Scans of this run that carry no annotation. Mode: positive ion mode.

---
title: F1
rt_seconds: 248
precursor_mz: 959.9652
masses: [102.950, 188.014, 219.090, 484.457, 555.485, 558.874, 631.435, 635.178, 653.028, 662.948, 667.970, 679.972, 701.155, 704.450, 715.997, 777.466, 958.001, 959.958]
heights: [300, 368, 331, 312, 356, 312, 343, 312, 312, 337, 312, 331, 356, 312, 343, 331, 375, 999]

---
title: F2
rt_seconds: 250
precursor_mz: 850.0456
masses: [159.026, 175.004, 242.054, 458.073, 460.020, 462.946, 507.927, 548.986, 561.958, 619.887, 636.061, 659.441, 683.493, 704.107, 807.999, 808.128, 808.988, 850.037]
heights: [609, 404, 404, 351, 344, 364, 390, 337, 364, 337, 337, 384, 470, 384, 999, 457, 390, 397]

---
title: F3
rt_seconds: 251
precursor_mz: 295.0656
masses: [128.071, 137.052, 148.060, 152.961, 159.030, 176.031, 217.005, 217.158, 221.913, 223.961, 230.958, 233.026, 233.956, 234.961, 238.012, 238.989, 250.926, 254.029]
heights: [149, 303, 146, 151, 999, 141, 138, 146, 144, 173, 133, 181, 133, 149, 135, 159, 141, 138]

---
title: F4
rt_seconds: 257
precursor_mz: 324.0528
masses: [104.056, 112.050, 112.124, 118.922, 132.985, 133.036, 136.068, 148.077, 150.059, 151.058, 152.001, 152.052, 192.910, 204.016, 264.974, 268.970, 305.935, 322.070]
heights: [268, 295, 235, 262, 246, 410, 246, 262, 999, 246, 240, 224, 235, 284, 268, 470, 279, 306]

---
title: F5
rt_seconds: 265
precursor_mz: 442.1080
masses: [116.041, 172.972, 198.036, 199.044, 203.046, 224.007, 247.058, 259.990, 267.055, 268.058, 294.043, 299.909, 300.009, 305.938, 328.879, 352.975, 381.935, 389.456]
heights: [104, 97, 999, 95, 148, 108, 99, 123, 165, 127, 120, 97, 131, 97, 106, 97, 99, 110]

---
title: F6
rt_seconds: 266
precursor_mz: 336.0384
masses: [113.034, 154.962, 159.026, 176.051, 184.085, 190.002, 198.922, 215.944, 223.014, 232.010, 246.986, 249.012, 281.012, 282.016, 289.035, 294.000, 310.038, 311.997]
heights: [428, 252, 999, 212, 216, 300, 216, 204, 240, 431, 228, 244, 220, 240, 212, 312, 212, 288]

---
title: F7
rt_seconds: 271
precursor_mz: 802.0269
masses: [198.035, 207.822, 227.079, 296.961, 368.920, 405.914, 471.045, 472.488, 472.561, 482.946, 541.453, 595.380, 616.524, 630.059, 631.490, 639.956, 659.012, 702.498]
heights: [432, 459, 432, 459, 450, 450, 531, 441, 441, 999, 423, 495, 423, 549, 459, 459, 468, 630]

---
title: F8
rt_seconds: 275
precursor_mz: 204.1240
masses: [98.975, 107.922, 115.019, 126.000, 127.004, 129.054, 145.001, 145.023, 145.052, 157.989, 162.980, 169.015, 169.032, 174.985, 182.792, 184.969, 188.948, 204.122]
heights: [543, 511, 543, 456, 385, 409, 378, 417, 574, 401, 464, 401, 559, 401, 645, 559, 378, 999]

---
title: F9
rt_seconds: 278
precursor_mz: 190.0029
masses: [86.002, 97.990, 117.989, 122.981, 128.993, 129.095, 130.057, 152.954, 153.045, 158.047, 158.985, 160.028, 168.989, 171.999, 172.053, 176.016, 177.094, 182.961]
heights: [580, 715, 641, 666, 728, 851, 580, 802, 641, 654, 604, 592, 999, 592, 580, 937, 641, 654]

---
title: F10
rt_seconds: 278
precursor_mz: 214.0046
masses: [124.969, 133.976, 135.006, 135.948, 142.980, 148.986, 150.985, 153.018, 157.962, 162.026, 170.012, 171.032, 171.994, 172.967, 180.004, 186.806, 188.003, 204.007]
heights: [369, 434, 491, 475, 491, 508, 999, 426, 401, 459, 442, 450, 393, 418, 385, 434, 410, 475]

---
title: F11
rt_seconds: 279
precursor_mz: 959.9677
masses: [198.036, 479.934, 492.911, 526.773, 577.052, 611.480, 634.002, 638.446, 688.503, 700.529, 708.943, 737.546, 823.908, 887.990, 904.838, 911.916, 959.957, 959.977]
heights: [222, 266, 289, 216, 233, 250, 250, 261, 250, 272, 233, 216, 289, 255, 228, 278, 555, 999]

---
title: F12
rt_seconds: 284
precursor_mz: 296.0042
masses: [97.968, 112.048, 113.040, 159.023, 182.957, 187.973, 200.976, 203.012, 205.976, 207.004, 209.076, 212.190, 223.998, 228.967, 234.982, 249.993, 267.004, 270.963]
heights: [529, 495, 445, 881, 999, 714, 764, 579, 688, 479, 470, 588, 537, 562, 604, 848, 546, 479]

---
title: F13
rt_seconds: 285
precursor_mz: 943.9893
masses: [135.001, 184.065, 324.075, 442.106, 454.043, 565.522, 611.455, 642.990, 649.531, 683.508, 698.935, 700.003, 706.050, 710.002, 800.489, 824.931, 877.916, 943.992]
heights: [207, 235, 316, 224, 241, 293, 253, 235, 224, 270, 281, 218, 247, 241, 230, 235, 247, 999]

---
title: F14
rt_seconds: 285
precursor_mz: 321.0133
masses: [123.984, 140.075, 142.942, 161.012, 162.026, 182.957, 191.053, 200.967, 201.001, 201.973, 202.061, 207.000, 219.011, 237.988, 238.031, 268.015, 278.036, 291.004]
heights: [434, 418, 426, 450, 418, 999, 410, 622, 401, 418, 442, 426, 491, 426, 508, 418, 426, 573]

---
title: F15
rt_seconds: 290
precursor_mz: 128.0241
masses: [107.002, 110.974, 116.008, 116.929, 118.998]
heights: [765, 999, 656, 640, 968]

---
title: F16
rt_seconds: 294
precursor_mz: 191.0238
masses: [99.006, 101.002, 109.983, 110.976, 113.017, 117.004, 117.957, 130.987, 134.946, 136.937, 142.016, 146.026, 155.009, 170.014, 174.987, 175.998, 182.966, 182.993]
heights: [500, 490, 426, 444, 564, 527, 564, 564, 435, 472, 509, 500, 629, 999, 426, 546, 675, 518]

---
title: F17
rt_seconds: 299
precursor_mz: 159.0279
masses: [85.001, 100.991, 101.061, 116.938, 116.976, 118.959, 120.020, 122.989, 125.000, 131.004, 131.024, 132.975, 134.941, 135.029, 139.027, 141.988, 155.009, 159.025]
heights: [576, 510, 532, 608, 999, 510, 597, 478, 456, 630, 456, 521, 478, 445, 489, 456, 500, 890]

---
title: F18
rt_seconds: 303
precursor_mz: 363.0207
masses: [90.084, 113.036, 122.981, 135.026, 152.058, 185.994, 200.968, 219.073, 232.019, 265.010, 267.011, 271.055, 272.997, 275.974, 284.036, 289.016, 291.082, 316.004]
heights: [321, 484, 279, 305, 999, 279, 273, 284, 273, 347, 473, 300, 363, 273, 305, 310, 358, 273]

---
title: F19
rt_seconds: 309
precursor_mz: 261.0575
masses: [119.998, 133.979, 144.018, 165.003, 169.022, 178.024, 187.001, 192.009, 196.004, 205.005, 209.044, 219.012, 225.980, 235.925, 237.051, 238.040, 239.100, 261.055]
heights: [487, 495, 479, 680, 562, 479, 873, 772, 462, 470, 504, 823, 470, 504, 579, 453, 613, 999]

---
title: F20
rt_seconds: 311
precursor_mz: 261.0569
masses: [115.040, 119.989, 142.987, 146.971, 146.997, 150.946, 151.009, 165.006, 169.980, 174.026, 183.015, 190.001, 192.006, 204.994, 215.027, 219.020, 237.029, 261.057]
heights: [353, 340, 466, 346, 500, 340, 360, 606, 380, 773, 626, 373, 346, 400, 353, 999, 366, 733]

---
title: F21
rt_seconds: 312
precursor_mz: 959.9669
masses: [135.003, 186.075, 218.993, 308.104, 365.110, 600.008, 612.881, 625.906, 669.564, 730.440, 761.339, 783.416, 787.914, 810.381, 865.926, 884.491, 958.110, 959.959]
heights: [378, 321, 435, 392, 414, 400, 364, 371, 307, 414, 321, 400, 328, 342, 328, 314, 314, 999]

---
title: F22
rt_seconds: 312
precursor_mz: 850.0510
masses: [180.174, 204.087, 380.940, 448.909, 627.978, 632.035, 640.978, 656.921, 664.906, 666.907, 685.464, 687.939, 715.491, 719.497, 765.933, 807.981, 808.069, 808.995]
heights: [265, 245, 291, 397, 265, 311, 337, 370, 265, 251, 437, 284, 364, 384, 265, 999, 278, 410]

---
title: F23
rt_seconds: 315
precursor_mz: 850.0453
masses: [204.081, 339.676, 388.965, 424.102, 439.985, 454.997, 456.937, 575.024, 662.611, 694.951, 702.483, 712.978, 731.483, 743.048, 807.999, 808.023, 808.097, 850.035]
heights: [330, 360, 279, 294, 404, 294, 309, 353, 294, 294, 389, 294, 287, 353, 426, 595, 316, 999]

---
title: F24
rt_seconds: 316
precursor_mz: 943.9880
masses: [168.064, 175.020, 245.067, 266.082, 267.062, 562.486, 572.918, 573.509, 604.497, 627.410, 639.340, 640.331, 711.015, 766.478, 773.070, 814.995, 882.901, 943.988]
heights: [271, 291, 218, 331, 284, 324, 232, 344, 278, 225, 212, 218, 218, 271, 212, 351, 278, 999]

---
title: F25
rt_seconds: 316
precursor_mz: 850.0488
masses: [113.040, 148.969, 159.028, 204.089, 456.928, 518.753, 543.956, 584.994, 608.057, 640.985, 678.143, 713.960, 720.553, 808.007, 808.152, 809.027, 813.889, 850.039]
heights: [307, 444, 350, 598, 452, 316, 307, 350, 393, 307, 359, 427, 316, 939, 350, 487, 367, 999]

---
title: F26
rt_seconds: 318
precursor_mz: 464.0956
masses: [112.989, 135.003, 136.063, 227.013, 235.016, 251.181, 254.974, 296.917, 313.957, 335.104, 354.913, 367.935, 373.059, 391.102, 396.202, 446.024, 448.080, 460.984]
heights: [440, 355, 315, 394, 421, 315, 388, 355, 315, 355, 329, 322, 999, 348, 342, 309, 335, 322]

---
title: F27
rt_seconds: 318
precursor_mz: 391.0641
masses: [130.050, 170.007, 182.961, 187.973, 200.973, 218.980, 226.010, 251.062, 256.896, 272.995, 291.000, 295.349, 301.080, 303.026, 306.908, 307.979, 347.004, 355.006]
heights: [531, 571, 999, 587, 991, 721, 500, 468, 634, 801, 531, 444, 571, 500, 436, 436, 444, 436]

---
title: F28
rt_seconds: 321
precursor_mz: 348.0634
masses: [134.996, 136.056, 137.048, 150.988, 183.993, 196.952, 208.996, 210.961, 219.007, 224.968, 245.993, 255.044, 261.982, 265.991, 272.965, 276.996, 321.920, 338.991]
heights: [317, 571, 999, 333, 275, 259, 259, 275, 301, 328, 259, 264, 270, 291, 328, 581, 264, 264]

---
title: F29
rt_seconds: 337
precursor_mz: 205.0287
masses: [113.025, 114.995, 115.970, 133.006, 134.032, 134.981, 140.985, 142.982, 145.046, 150.992, 151.020, 152.998, 153.037, 164.019, 171.990, 174.994, 177.032, 187.016]
heights: [611, 479, 404, 999, 454, 438, 479, 479, 462, 413, 660, 454, 462, 413, 471, 388, 776, 495]

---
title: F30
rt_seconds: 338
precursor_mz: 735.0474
masses: [272.968, 290.976, 294.943, 337.211, 349.064, 386.997, 388.009, 405.011, 407.014, 423.025, 474.508, 474.538, 559.077, 561.020, 562.048, 563.046, 696.493, 735.040]
heights: [277, 317, 134, 126, 177, 253, 221, 632, 180, 231, 126, 225, 140, 170, 999, 217, 132, 134]

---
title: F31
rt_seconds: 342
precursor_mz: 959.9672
masses: [113.038, 137.046, 159.025, 233.066, 235.001, 364.055, 368.989, 371.008, 490.966, 574.958, 623.015, 630.073, 746.000, 757.017, 764.481, 804.556, 829.020, 959.979]
heights: [205, 223, 214, 214, 228, 205, 251, 209, 223, 218, 242, 274, 205, 237, 223, 205, 228, 999]

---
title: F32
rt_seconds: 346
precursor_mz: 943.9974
masses: [138.042, 204.073, 227.058, 480.483, 534.509, 569.606, 570.608, 574.019, 586.005, 592.076, 593.093, 604.967, 613.468, 622.945, 634.072, 694.050, 790.098, 943.986]
heights: [233, 257, 238, 242, 228, 306, 271, 223, 252, 247, 213, 233, 242, 233, 247, 218, 233, 999]

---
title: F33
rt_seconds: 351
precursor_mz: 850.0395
masses: [174.017, 367.120, 385.135, 463.956, 513.049, 514.496, 551.967, 584.021, 588.993, 652.495, 655.964, 659.452, 674.126, 775.024, 808.006, 808.130, 833.027, 848.113]
heights: [198, 190, 185, 207, 194, 253, 245, 240, 211, 219, 207, 198, 202, 202, 999, 215, 190, 190]

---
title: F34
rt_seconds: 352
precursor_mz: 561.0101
masses: [130.150, 182.964, 188.022, 200.973, 201.979, 218.988, 272.971, 307.993, 358.997, 369.008, 374.991, 376.010, 386.984, 390.980, 404.998, 438.485, 440.039, 486.000]
heights: [434, 442, 442, 467, 426, 647, 631, 508, 508, 540, 467, 442, 901, 516, 999, 467, 532, 434]

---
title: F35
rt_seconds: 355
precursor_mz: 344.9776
masses: [97.031, 137.045, 145.008, 159.027, 168.982, 200.972, 229.010, 230.025, 240.973, 245.984, 253.228, 263.935, 272.972, 276.990, 282.931, 299.974, 313.939, 332.052]
heights: [316, 999, 372, 385, 366, 428, 335, 323, 316, 348, 316, 329, 571, 335, 329, 379, 354, 323]

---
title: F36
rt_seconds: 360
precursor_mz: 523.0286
masses: [137.049, 193.006, 200.972, 218.989, 276.041, 317.020, 320.001, 328.047, 335.403, 337.015, 349.008, 365.043, 367.009, 368.010, 385.024, 388.069, 428.483, 436.041]
heights: [592, 599, 407, 385, 370, 385, 377, 451, 392, 999, 592, 377, 703, 637, 651, 422, 377, 392]

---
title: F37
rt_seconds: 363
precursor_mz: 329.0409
masses: [136.932, 137.044, 154.966, 163.017, 174.986, 176.933, 182.958, 200.976, 212.011, 239.958, 265.965, 265.998, 272.963, 273.973, 287.961, 300.939, 301.913, 311.036]
heights: [557, 946, 381, 374, 389, 427, 999, 709, 450, 420, 488, 435, 480, 420, 663, 381, 397, 404]

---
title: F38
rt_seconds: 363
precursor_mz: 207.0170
masses: [98.976, 109.956, 130.997, 137.047, 142.036, 144.011, 150.029, 151.971, 157.981, 158.029, 158.807, 159.008, 162.051, 182.029, 183.012, 187.072, 193.004, 196.043]
heights: [999, 433, 557, 442, 460, 504, 442, 451, 442, 477, 442, 548, 451, 548, 469, 477, 451, 566]

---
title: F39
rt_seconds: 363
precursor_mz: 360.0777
masses: [79.919, 114.135, 137.045, 152.062, 182.074, 194.995, 203.979, 217.058, 218.984, 224.039, 239.009, 243.114, 282.888, 292.051, 299.978, 311.040, 312.963, 329.041]
heights: [292, 348, 999, 509, 285, 298, 341, 298, 304, 596, 502, 335, 298, 316, 335, 534, 341, 608]

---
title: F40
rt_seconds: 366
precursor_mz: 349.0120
masses: [68.016, 119.031, 136.059, 137.046, 138.046, 182.970, 193.007, 210.944, 211.018, 212.991, 251.964, 252.965, 253.902, 256.004, 297.994, 318.019, 323.961, 347.053]
heights: [268, 253, 288, 999, 442, 303, 273, 328, 353, 263, 293, 263, 348, 273, 263, 328, 298, 308]

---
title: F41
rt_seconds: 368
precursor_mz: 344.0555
masses: [136.977, 137.044, 138.049, 152.052, 170.044, 173.111, 194.912, 200.972, 212.033, 219.031, 268.019, 268.983, 272.999, 282.940, 283.032, 286.936, 306.035, 344.061]
heights: [446, 377, 407, 484, 599, 384, 423, 577, 446, 384, 423, 400, 407, 484, 430, 446, 484, 999]

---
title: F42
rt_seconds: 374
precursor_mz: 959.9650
masses: [159.027, 502.060, 511.852, 530.270, 539.976, 563.586, 668.516, 730.919, 733.093, 737.336, 741.104, 745.696, 761.954, 773.867, 789.942, 803.891, 957.989, 959.964]
heights: [305, 214, 292, 234, 337, 305, 221, 292, 266, 227, 240, 201, 363, 221, 260, 266, 324, 999]

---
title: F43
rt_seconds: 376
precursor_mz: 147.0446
masses: [86.002, 98.988, 100.024, 104.008, 105.006, 106.960, 106.974, 106.996, 124.028, 124.974, 129.850, 130.007, 130.052, 133.980, 134.985, 136.993, 142.986, 143.989]
heights: [212, 165, 223, 168, 223, 192, 172, 231, 200, 333, 223, 180, 204, 999, 262, 231, 266, 184]

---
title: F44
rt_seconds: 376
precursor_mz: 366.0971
masses: [130.049, 137.042, 152.064, 159.027, 181.054, 202.018, 231.938, 237.055, 237.964, 250.011, 254.023, 269.058, 273.049, 291.068, 317.898, 328.872, 361.023, 366.098]
heights: [409, 440, 732, 983, 464, 433, 496, 944, 527, 409, 417, 472, 566, 621, 417, 448, 480, 999]

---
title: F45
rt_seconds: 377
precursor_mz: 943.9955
masses: [159.027, 260.057, 291.066, 404.994, 420.086, 442.060, 544.968, 602.407, 690.900, 716.423, 718.959, 753.978, 772.175, 816.586, 828.814, 829.942, 867.478, 943.984]
heights: [212, 202, 192, 202, 192, 272, 237, 202, 202, 318, 202, 222, 177, 293, 222, 177, 303, 999]

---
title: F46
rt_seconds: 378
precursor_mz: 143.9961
masses: [97.950, 97.966, 98.968, 106.930, 106.961, 106.990, 115.968, 118.922, 118.998, 121.010, 123.990, 124.974, 125.058, 125.973, 132.032, 132.051, 133.980, 134.939]
heights: [198, 354, 149, 241, 354, 170, 397, 206, 439, 291, 397, 702, 383, 354, 390, 269, 999, 333]

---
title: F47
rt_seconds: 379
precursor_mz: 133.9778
masses: [64.030, 80.971, 91.056, 97.960, 106.959, 110.037, 110.975, 115.964, 116.927, 116.946, 119.037, 125.058, 132.098, 133.974]
heights: [624, 203, 968, 812, 999, 624, 593, 890, 749, 624, 546, 343, 749, 671]

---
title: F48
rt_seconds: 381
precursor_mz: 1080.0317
masses: [64.002, 122.906, 159.026, 160.032, 204.061, 439.176, 635.194, 779.370, 857.754, 861.433, 870.045, 872.011, 899.762, 944.017, 945.028, 976.417, 1043.692, 1073.777]
heights: [135, 173, 999, 135, 115, 95, 152, 183, 132, 159, 146, 122, 132, 264, 149, 135, 149, 146]

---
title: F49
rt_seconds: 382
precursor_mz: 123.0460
masses: [53.057, 106.048, 110.969]
heights: [762, 999, 420]

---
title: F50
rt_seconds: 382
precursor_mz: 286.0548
masses: [108.025, 126.005, 152.056, 153.055, 167.017, 178.099, 196.966, 219.052, 229.007, 236.986, 238.007, 241.094, 252.002, 260.910, 265.988, 266.916, 270.948, 272.048]
heights: [312, 312, 999, 307, 301, 295, 284, 443, 352, 290, 324, 363, 312, 437, 295, 295, 324, 307]

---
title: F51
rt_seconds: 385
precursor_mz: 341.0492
masses: [146.114, 188.006, 194.041, 195.001, 204.020, 209.014, 215.014, 218.020, 236.861, 236.919, 240.066, 244.045, 254.917, 268.006, 290.002, 298.884, 306.905, 341.047]
heights: [301, 257, 262, 286, 271, 276, 296, 257, 296, 271, 393, 291, 320, 301, 262, 276, 262, 999]

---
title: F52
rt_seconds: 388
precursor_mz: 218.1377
masses: [101.098, 114.025, 123.028, 132.035, 138.924, 155.014, 155.039, 158.030, 164.927, 167.034, 172.026, 174.992, 180.006, 181.030, 183.032, 186.925, 190.035, 203.011]
heights: [447, 368, 394, 401, 348, 355, 388, 348, 381, 749, 361, 579, 401, 579, 388, 467, 999, 348]

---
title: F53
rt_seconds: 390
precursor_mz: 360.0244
masses: [130.066, 172.058, 231.058, 240.015, 264.017, 264.984, 269.989, 276.014, 279.025, 289.999, 291.022, 294.022, 300.095, 302.332, 306.954, 310.122, 323.950, 328.040]
heights: [817, 772, 817, 726, 711, 772, 817, 999, 711, 757, 757, 772, 711, 848, 878, 832, 742, 742]

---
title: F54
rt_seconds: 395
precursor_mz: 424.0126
masses: [140.000, 152.065, 176.960, 181.991, 282.056, 285.059, 291.065, 294.059, 303.027, 304.004, 312.051, 347.037, 359.942, 360.036, 361.439, 370.358, 381.084, 382.028]
heights: [604, 419, 387, 379, 524, 483, 999, 395, 403, 395, 395, 387, 620, 709, 435, 516, 395, 459]

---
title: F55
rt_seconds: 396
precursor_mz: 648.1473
masses: [181.051, 198.046, 327.079, 328.081, 342.052, 343.053, 344.053, 348.056, 394.467, 429.002, 453.493, 456.457, 466.096, 474.106, 520.621, 531.013, 545.493, 552.510]
heights: [194, 282, 999, 268, 212, 176, 678, 282, 222, 198, 265, 194, 184, 198, 184, 194, 194, 194]

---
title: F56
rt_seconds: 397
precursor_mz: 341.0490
masses: [116.083, 124.013, 167.992, 170.041, 196.057, 204.015, 214.840, 245.971, 274.017, 280.965, 282.012, 288.035, 299.071, 304.072, 305.945, 313.081, 318.035, 341.046]
heights: [234, 261, 230, 999, 261, 225, 234, 230, 256, 265, 287, 256, 243, 230, 256, 283, 442, 813]

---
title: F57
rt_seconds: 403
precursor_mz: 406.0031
masses: [168.029, 210.038, 276.970, 288.021, 296.017, 321.026, 326.011, 332.042, 341.052, 342.051, 343.059, 360.026, 361.019, 363.015, 364.082, 378.029, 385.389, 386.972]
heights: [203, 182, 210, 185, 185, 189, 185, 275, 999, 214, 193, 400, 185, 218, 210, 432, 185, 193]

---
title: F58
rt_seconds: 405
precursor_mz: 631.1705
masses: [141.171, 180.025, 195.042, 196.949, 198.035, 199.045, 286.050, 292.993, 327.078, 328.085, 329.120, 372.100, 375.981, 469.975, 503.612, 512.575, 531.997, 548.510]
heights: [304, 299, 241, 227, 497, 227, 241, 275, 999, 319, 212, 270, 280, 232, 217, 227, 251, 217]

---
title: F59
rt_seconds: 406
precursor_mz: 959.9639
masses: [137.051, 158.046, 159.025, 201.039, 269.091, 308.077, 320.111, 327.096, 343.052, 344.071, 487.926, 543.011, 662.939, 723.000, 808.537, 957.988, 958.062, 959.970]
heights: [135, 148, 182, 155, 155, 145, 155, 145, 145, 202, 212, 175, 188, 135, 192, 262, 141, 999]

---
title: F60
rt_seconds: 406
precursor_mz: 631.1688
masses: [97.878, 152.035, 198.035, 257.065, 313.060, 327.081, 328.082, 341.063, 354.939, 432.683, 468.550, 486.026, 491.129, 501.032, 506.490, 515.615, 530.687, 564.501]
heights: [232, 212, 236, 224, 288, 999, 340, 200, 216, 220, 204, 212, 204, 200, 228, 240, 208, 220]

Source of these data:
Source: Mus musculus
Acquired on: maXis
Study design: Mass spectrometry of mouse samples from a maternal immune stimulation model of autism. Samples cover feces, intestine, cecum, brain and serum, plus plant feed and control runs.
Run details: material: brain
Dataset: Autism MIA mouse model 20140808
